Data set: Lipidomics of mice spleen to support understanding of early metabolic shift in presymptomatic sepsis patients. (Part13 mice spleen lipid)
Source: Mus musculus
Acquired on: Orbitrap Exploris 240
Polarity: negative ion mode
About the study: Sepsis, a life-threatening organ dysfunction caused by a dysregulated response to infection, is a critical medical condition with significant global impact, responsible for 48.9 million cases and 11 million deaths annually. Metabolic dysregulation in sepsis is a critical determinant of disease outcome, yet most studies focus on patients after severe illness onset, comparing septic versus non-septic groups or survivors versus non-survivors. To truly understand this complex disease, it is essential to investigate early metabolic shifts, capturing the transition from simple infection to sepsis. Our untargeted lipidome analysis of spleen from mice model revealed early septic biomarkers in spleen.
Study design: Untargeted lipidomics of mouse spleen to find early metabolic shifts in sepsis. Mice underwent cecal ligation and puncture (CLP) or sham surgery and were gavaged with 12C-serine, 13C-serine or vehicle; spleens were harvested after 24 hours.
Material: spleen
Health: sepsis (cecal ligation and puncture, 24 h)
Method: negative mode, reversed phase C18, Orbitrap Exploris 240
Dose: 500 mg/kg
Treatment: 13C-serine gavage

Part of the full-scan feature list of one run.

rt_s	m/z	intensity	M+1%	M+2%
836	1262.284	5.5e5	-	-
836	1253.207	5.1e5	-	-
836	817.177	4.1e5	-	-
836	655.563	3.9e5	-	-
836	1281.290	3.6e5	-	-
836	805.104	3.3e5	-	-
836	288.937	3.0e5	-	-
836	508.876	2.7e5	-	-
836	312.082	2.3e5	-	-
837	1326.175	1.3e6	120	-
837	1011.200	1.1e6	75	89
837	203.074	8.4e5	-	-
837	1346.227	6.6e5	125	-
837	227.494	4.9e5	-	-
837	201.071	4.6e5	-	-
837	1353.180	4.3e5	-	-
837	1364.144	3.9e5	99	71
837	913.662	2.7e5	-	-
837	1279.298	2.6e5	-	-
837	1184.199	2.4e5	-	-
837	1100.271	2.4e5	-	-
837	1193.225	2.3e5	-	-
837	377.272	2.0e5	-	-
837	1101.260	6.9e5	108	-
837	1104.251	6.4e5	-	-
837	440.888	4.0e5	-	-
837	1388.169	3.2e5	-	-
838	1339.194	1.3e6	-	-
838	1336.197	9.8e5	-	-
838	311.169	4.4e5	-	-
838	1223.126	4.1e5	-	-
839	1180.178	8.1e5	42	-
839	1270.224	3.8e5	-	-
839	1323.109	2.9e5	-	-
839	1207.065	2.9e5	-	-
839	672.100	2.7e5	68	-
839	1112.307	2.3e5	-	-
839	1277.100	1.4e6	118	-
839	1183.268	8.1e5	105	99
839	1184.130	3.4e5	64	-
839	1381.219	2.3e5	87	-
839	1379.220	2.0e5	-	-
839	1187.127	1.8e5	-	-
840	1194.160	9.0e5	95	67
840	1192.162	4.6e5	108	-
840	1202.194	3.7e5	-	-
840	1303.210	2.4e5	-	-
841	806.606	2.9e5	62	-
841	1306.210	1.7e5	-	-
841	846.661	2.6e5	-	-
841	1133.133	1.8e5	88	-
841	371.901	1.6e5	-	-
842	996.078	6.4e5	90	43
842	995.076	5.2e5	-	-
842	1041.084	1.8e5	85	69
842	1081.245	1.7e5	82	75
842	1339.070	1.6e5	-	-
843	1146.134	1.3e6	68	52
843	1120.240	1.2e6	69	43
843	1154.163	1.2e6	96	97
843	1144.133	1.1e6	91	-
843	1038.235	6.2e5	-	-
843	1330.042	4.7e5	64	85
843	1233.264	3.7e5	120	103
843	1114.228	3.5e5	-	-
843	803.104	3.4e5	-	-
843	1328.038	2.6e5	108	-
843	1340.068	2.3e5	57	62
843	1304.212	2.0e5	-	-
843	1319.145	2.0e5	125	-
843	893.156	1.6e5	-	-
843	1125.208	9.0e5	90	87
843	856.687	3.0e5	62	-
843	637.589	2.4e5	44	-
843	820.643	2.2e5	-	-
843	1292.159	1.5e5	-	-
844	1205.261	1.2e6	112	-
844	1183.109	1.6e5	-	-
844	1302.207	1.6e5	-	-
845	720.371	3.8e5	33	-
845	219.845	1.6e5	-	-
846	710.630	1.9e5	43	-
846	1484.140	1.5e5	95	-
847	678.604	6.2e5	53	-
847	1270.068	2.9e5	90	66
847	1413.158	2.0e5	-	-
847	808.621	1.7e5	-	-
847	1279.295	1.7e5	75	-
847	1268.070	1.6e5	119	-
847	1151.195	1.0e6	109	-
847	1206.098	4.7e5	80	58
847	935.110	4.0e5	81	72
847	692.619	3.6e5	61	-
847	1181.206	3.4e5	55	-
847	668.575	2.3e5	-	-
847	1305.211	2.0e5	-	-
847	669.578	1.6e5	-	-
848	1229.204	1.2e6	101	103
848	1099.198	1.2e6	-	-
848	1097.201	1.2e6	-	-
848	1150.139	6.9e5	-	-
848	1140.242	5.5e5	90	48
848	1139.241	4.4e5	-	-
848	1214.126	4.3e5	98	92
848	756.591	3.8e5	48	-
848	1185.179	3.5e5	100	93
848	652.588	3.0e5	-	-
848	1140.108	2.3e5	-	-
848	1225.222	2.1e5	89	88
848	1174.200	1.7e5	-	-
848	1400.230	1.6e5	85	51
849	325.184	4.8e5	-	-
849	1371.162	4.2e5	-	-
849	1204.099	4.1e5	84	-
849	1344.161	2.8e5	-	-
849	1142.105	1.8e5	75	-
849	832.645	4.6e5	45	47
849	910.659	4.5e5	46	-
849	389.077	2.7e5	-	-
849	1421.177	2.4e5	121	-
849	221.025	2.1e5	-	-
849	859.662	1.5e5	-	-
850	1243.238	9.2e5	80	57
850	1319.258	6.6e5	91	105
850	1241.236	5.6e5	120	-
850	995.077	4.1e5	88	100
850	1373.174	2.7e5	71	-
850	1286.193	2.4e5	98	-
850	1259.176	2.3e5	-	-
850	1261.176	1.5e5	-	-
851	521.083	7.2e5	49	33
851	888.669	3.4e5	66	-
851	611.132	2.5e5	-	-
851	1343.160	2.3e5	-	-
851	1283.193	2.0e5	104	-
851	1181.177	1.8e5	-	-
851	1143.206	4.1e5	97	104
852	1402.182	1.4e6	88	83
852	1266.230	1.3e6	121	76
852	1265.228	9.9e5	-	-
852	789.145	8.3e5	73	-
852	1101.191	8.2e5	69	25
852	1147.094	8.2e5	55	45
852	1400.182	7.7e5	127	-
852	1146.096	6.9e5	-	-
852	1009.131	4.1e5	78	-
852	758.606	3.3e5	-	-
852	226.966	3.1e5	-	-
852	1426.184	3.0e5	-	-
852	1193.098	2.7e5	72	-
852	792.143	2.3e5	-	-
852	1271.229	2.3e5	-	-
852	1073.166	2.3e5	-	-
852	1450.210	2.1e5	-	-
852	1071.167	1.9e5	88	-
852	1438.166	1.5e5	-	-
852	1025.251	1.4e6	93	84
852	241.057	1.4e6	-	-
852	1354.191	1.4e6	-	-
852	203.087	1.3e6	-	-
852	1348.324	1.2e6	92	68
852	1347.324	8.9e5	-	-
852	1357.188	8.7e5	-	-
852	1099.272	8.3e5	94	71
852	1321.535	6.6e5	117	-
852	1414.152	6.1e5	108	-
852	951.234	5.4e5	76	74
852	1145.096	5.1e5	-	-
852	1417.152	4.3e5	46	-
852	203.074	3.6e5	-	-
852	1334.303	3.5e5	123	-
852	878.141	2.7e5	-	-
852	671.100	2.5e5	-	-
852	1432.125	2.4e5	-	-
852	1265.141	2.3e5	-	-
852	803.196	2.3e5	-	-
852	227.494	2.3e5	-	-
852	1355.301	2.0e5	111	-
852	596.102	2.0e5	-	-
852	730.178	1.9e5	-	-
852	1207.067	1.8e5	-	-
853	298.047	9.9e5	-	-
853	1324.113	4.9e5	-	-
853	299.044	4.9e5	-	-
853	1429.115	4.8e5	86	61
853	304.914	4.6e5	-	-
853	678.604	4.5e5	61	-
853	1474.123	3.8e5	47	58
853	1436.310	3.6e5	67	-
853	949.163	3.0e5	-	-
853	672.100	2.8e5	-	-
853	330.838	2.5e5	-	-
853	1435.313	1.9e5	-	-
853	951.164	1.9e5	-	-
853	862.654	1.5e5	-	-
854	1395.291	1.4e6	59	23
854	927.677	1.0e6	50	-
854	445.084	8.3e5	38	-
854	461.116	7.1e5	-	-
854	201.071	2.3e5	-	-
854	1439.173	1.9e5	-	-
854	1473.125	1.8e5	-	-
854	1337.271	6.4e5	-	-
854	1129.263	5.4e5	104	96
854	817.157	2.0e5	-	-
854	1063.651	1.9e5	-	-
854	1379.232	1.6e5	-	-
854	1437.202	1.5e5	-	-
855	1410.216	1.0e6	105	-
855	1420.246	7.7e5	93	-
855	1462.206	4.3e5	70	44
855	995.664	4.1e5	48	-
855	1353.315	2.2e5	-	-
855	593.122	2.1e5	49	-
855	1455.253	1.5e5	-	-
856	685.543	4.1e5	53	-
856	1245.245	2.0e5	-	-
856	206.973	9.4e5	-	-
856	1163.162	3.6e5	35	-
856	595.101	2.6e5	-	-
856	1443.250	2.3e5	134	-
856	371.901	1.5e5	-	-
857	1363.210	9.7e5	-	-
857	893.155	8.2e5	-	-
857	894.156	7.5e5	87	44
857	249.978	4.5e5	-	-
857	1414.150	4.4e5	-	-
857	1328.197	3.0e5	73	49
857	1427.113	2.8e5	124	-
857	1359.185	2.8e5	48	-
857	1180.175	2.5e5	-	-
857	1325.204	2.3e5	-	-
857	1240.141	1.9e5	-	-
857	1481.144	1.6e5	127	-
858	1416.151	4.6e5	-	-
858	1143.206	4.2e5	92	95
858	803.105	3.7e5	76	-
858	938.685	3.7e5	50	-
858	1257.287	1.0e6	116	-
858	1278.210	8.1e5	62	45
858	1276.212	5.5e5	113	-
858	1185.326	2.1e5	91	99
859	1268.178	9.4e5	-	-
859	1270.172	8.3e5	59	39
859	1258.152	4.5e5	88	87
859	1256.149	2.8e5	77	-
859	1241.235	1.6e5	90	-
860	1307.275	2.0e5	127	-
862	219.845	1.5e5	-	-
862	1344.163	3.9e5	-	-
862	1268.232	2.8e5	67	40
862	1385.272	2.3e5	87	-
863	705.597	9.1e5	44	22
863	1397.233	6.9e5	-	-
863	1421.175	6.9e5	112	-
863	1345.160	5.6e5	87	73
863	771.478	5.5e5	54	78
863	781.507	5.4e5	59	51
863	1371.162	5.3e5	-	-
863	791.536	4.5e5	57	24
863	806.595	3.1e5	62	27
863	1413.147	2.8e5	-	-
863	1373.167	2.5e5	-	-
863	1330.213	2.5e5	92	-
863	646.613	2.3e5	-	-
863	914.687	1.8e5	-	-
863	762.581	1.7e5	63	-
863	859.523	1.6e5	-	-
863	1282.282	1.5e5	-	-
864	1280.279	1.9e5	-	-
864	261.892	1.5e5	-	-
864	656.575	7.8e5	51	40
864	1343.161	3.8e5	-	-
864	734.591	3.4e5	57	-
864	992.661	3.1e5	69	-
864	1427.171	2.1e5	-	-
864	1356.284	1.6e5	130	-
865	846.659	1.2e6	54	46
865	924.675	1.1e6	65	25
865	873.677	4.9e5	55	-
865	1372.169	4.4e5	-	-
865	1374.169	2.1e5	-	-
866	1223.225	2.5e5	119	-
866	861.705	1.6e5	-	-
866	1486.231	8.3e5	-	-
866	1488.227	6.5e5	60	45
866	1301.243	4.0e5	113	-
866	1224.130	2.5e5	45	-
866	1281.281	1.8e5	-	-
867	1457.203	5.4e5	144	-
867	378.918	5.3e5	-	-
867	1480.198	4.7e5	-	-
867	1443.232	2.7e5	-	-
867	1427.115	2.4e5	-	-
867	1343.260	2.4e5	43	-
867	1442.184	2.2e5	-	-
867	1482.197	1.9e5	-	-
867	1263.141	1.8e5	-	-
867	1358.281	1.7e5	-	-
867	650.868	1.6e5	-	-
867	387.097	1.4e6	31	15
867	241.056	1.2e6	-	-
867	965.194	1.1e6	71	70
867	1353.194	1.1e6	-	-
867	1099.272	9.6e5	94	86
867	1421.344	7.5e5	112	-
867	203.087	6.7e5	-	-
867	1396.122	4.9e5	-	-
867	1408.322	4.4e5	105	-
867	875.144	3.7e5	82	86
867	1026.253	3.3e5	93	-
867	1025.251	3.2e5	-	-
867	203.074	2.8e5	-	-
867	1264.139	2.4e5	103	81
867	804.197	1.9e5	46	-
867	951.232	1.8e5	73	57
867	803.197	1.7e5	-	-
867	349.093	1.6e5	-	-
867	349.342	1.6e5	-	-
867	349.592	1.5e5	-	-
867	1380.228	1.5e5	-	-
868	1296.222	1.5e6	-	-
868	1355.190	1.4e6	72	-
868	1233.256	1.2e6	116	104
868	1459.203	1.2e6	67	54
868	1340.265	9.0e5	60	44
868	1368.150	8.4e5	111	88
868	1253.215	6.6e5	43	28
868	1474.206	6.2e5	118	-
868	1367.149	6.1e5	-	-
868	1173.288	5.6e5	107	74
868	310.931	5.5e5	-	-
868	1396.572	5.4e5	107	-
868	1358.186	5.1e5	-	-
868	1298.219	4.8e5	-	-
868	1399.569	3.3e5	-	-
868	1494.262	2.9e5	124	106
868	877.214	2.7e5	71	66
868	446.905	2.6e5	-	-
868	1447.241	2.4e5	-	-
868	1430.331	1.7e5	107	-
868	576.863	1.7e5	-	-
868	644.850	1.5e5	-	-
869	1481.204	2.9e5	-	-
869	1476.208	1.1e6	98	98
869	1487.230	7.9e5	-	-
869	1484.234	5.6e5	118	-
869	1427.336	1.9e5	94	-
869	1010.132	1.7e5	88	-
869	1009.131	1.6e5	-	-
873	1285.193	1.1e6	75	62
873	1361.208	8.9e5	111	-
873	1384.109	4.1e5	75	72
873	1382.111	2.9e5	102	-
873	1316.206	1.9e5	-	-
873	219.845	1.5e5	-	-
873	1283.194	6.4e5	113	-
873	1313.211	4.5e5	74	47
873	1306.204	2.1e5	-	-
873	1374.083	1.9e5	85	76
874	684.606	3.8e5	-	-
874	711.625	2.8e5	47	-
875	694.635	1.2e6	50	26
875	685.610	2.8e5	61	28
875	1378.244	1.6e5	-	-
875	1350.233	4.2e5	113	-
876	1342.193	1.0e6	88	77
876	1331.306	7.2e5	111	-
876	1340.198	5.4e5	122	-
876	1115.211	3.1e5	-	-
876	1330.171	2.5e5	105	-
876	1118.211	1.8e5	-	-
876	1260.345	1.7e5	83	61
877	1026.162	4.2e5	-	-
877	1332.173	3.8e5	106	106
877	748.402	2.2e5	35	-
877	1382.301	2.0e5	133	-
877	1029.159	1.6e5	61	-
877	1100.200	6.5e5	-	-
877	1225.226	5.4e5	80	59
877	1223.228	3.4e5	110	-
878	1301.244	4.2e5	111	-
878	1324.141	1.9e5	-	-
878	1306.229	1.8e5	-	-
880	680.619	1.2e6	54	16
880	670.591	3.3e5	44	55
880	240.059	1.1e6	11	-
880	1483.341	5.4e5	83	91
880	298.047	4.3e5	-	-
880	1470.610	3.4e5	112	-
880	951.234	3.2e5	76	60
880	1495.361	3.0e5	114	103
880	299.044	2.8e5	-	-
880	1471.562	2.7e5	-	-
880	1482.342	2.6e5	-	-
880	1254.214	2.5e5	-	-
880	878.215	2.4e5	77	-
880	1444.239	1.8e5	-	-
880	1344.262	1.6e5	-	-
880	368.889	1.6e5	-	-
